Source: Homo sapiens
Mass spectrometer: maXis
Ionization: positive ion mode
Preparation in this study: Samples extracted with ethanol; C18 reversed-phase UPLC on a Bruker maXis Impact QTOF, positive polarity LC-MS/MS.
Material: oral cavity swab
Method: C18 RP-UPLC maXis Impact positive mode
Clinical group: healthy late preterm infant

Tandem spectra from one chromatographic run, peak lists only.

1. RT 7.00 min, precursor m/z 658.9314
strong (>30%): 89.062 121.067 133.089 177.116 247.211 291.238
medium (5-30%): 85.104 87.047 102.070 124.084 144.080 147.083 149.099 165.094 166.095 188.107 210.121 221.144 248.215 407.213 451.240 495.267

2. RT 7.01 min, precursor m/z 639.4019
strong (>30%): 639.396
medium (5-30%): 89.062 133.088 177.116 247.211 636.387 636.889 637.392
weak (<5%): 85.103 121.067 124.083 144.079 147.082 165.094 166.094 221.143 248.214 291.238 363.185 407.212 451.238 495.267

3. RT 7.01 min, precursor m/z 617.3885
strong (>30%): 617.383
medium (5-30%): 89.062 133.089 177.116 247.211 540.017 614.373 614.876 615.375
weak (<5%): 121.067 124.083 144.080 147.083 165.094 166.094 291.238 407.211 451.240 476.002 477.999 495.265 558.027

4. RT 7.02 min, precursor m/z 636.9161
strong (>30%): 89.062 121.066 133.089 144.080 177.115 247.210 291.238 451.238 633.430
medium (5-30%): 102.070 124.084 147.084 149.099 165.094 166.093 188.107 221.144 248.214 337.111 407.212 495.265 634.432

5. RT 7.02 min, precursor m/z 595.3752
strong (>30%): 595.369
medium (5-30%): 89.062 121.067 133.088 177.115 247.211 592.360 592.862 593.364
weak (<5%): 85.103 102.070 124.084 144.080 147.083 165.094 166.094 291.237 363.186 407.211 451.239 495.268 593.864

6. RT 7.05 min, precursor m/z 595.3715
strong (>30%): 595.368
medium (5-30%): 89.062 121.067 133.088 592.359 592.860
weak (<5%): 102.069 144.080 147.084 149.099 165.094 166.094 177.115 221.142 247.210 279.238 291.235 297.244 407.211 451.239 495.265 593.364

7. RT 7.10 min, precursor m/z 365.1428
strong (>30%): 365.142
medium (5-30%): 89.061 109.101 241.217 243.103
weak (<5%): 207.052 353.204

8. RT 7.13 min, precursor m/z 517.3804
strong (>30%): 517.383
weak (<5%): 85.104 89.062 121.068 133.089 144.079 177.118 227.133 245.142 515.336

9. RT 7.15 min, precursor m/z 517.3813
strong (>30%): 517.383
weak (<5%): 80.057 85.103 89.063 121.069 133.088 144.082 171.108 177.117 221.144 227.133 245.143 247.215 449.175 472.191 481.362 515.333

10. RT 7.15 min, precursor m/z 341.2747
strong (>30%): 105.036 163.080 341.274
medium (5-30%): 164.083
weak (<5%): 106.040 251.086 277.104 339.119 339.242

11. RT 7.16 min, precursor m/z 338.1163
strong (>30%): 95.088 105.036 207.061 215.029 233.076 243.141 251.084 277.106 321.131 338.115

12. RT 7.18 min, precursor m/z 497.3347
strong (>30%): 497.333
medium (5-30%): 89.062 133.090 177.116 241.224 494.325 494.825 495.331
weak (<5%): 71.088 85.103 87.047 95.088 97.104 144.080 207.057 242.225 277.102 319.148 333.198 433.205 494.585 495.825
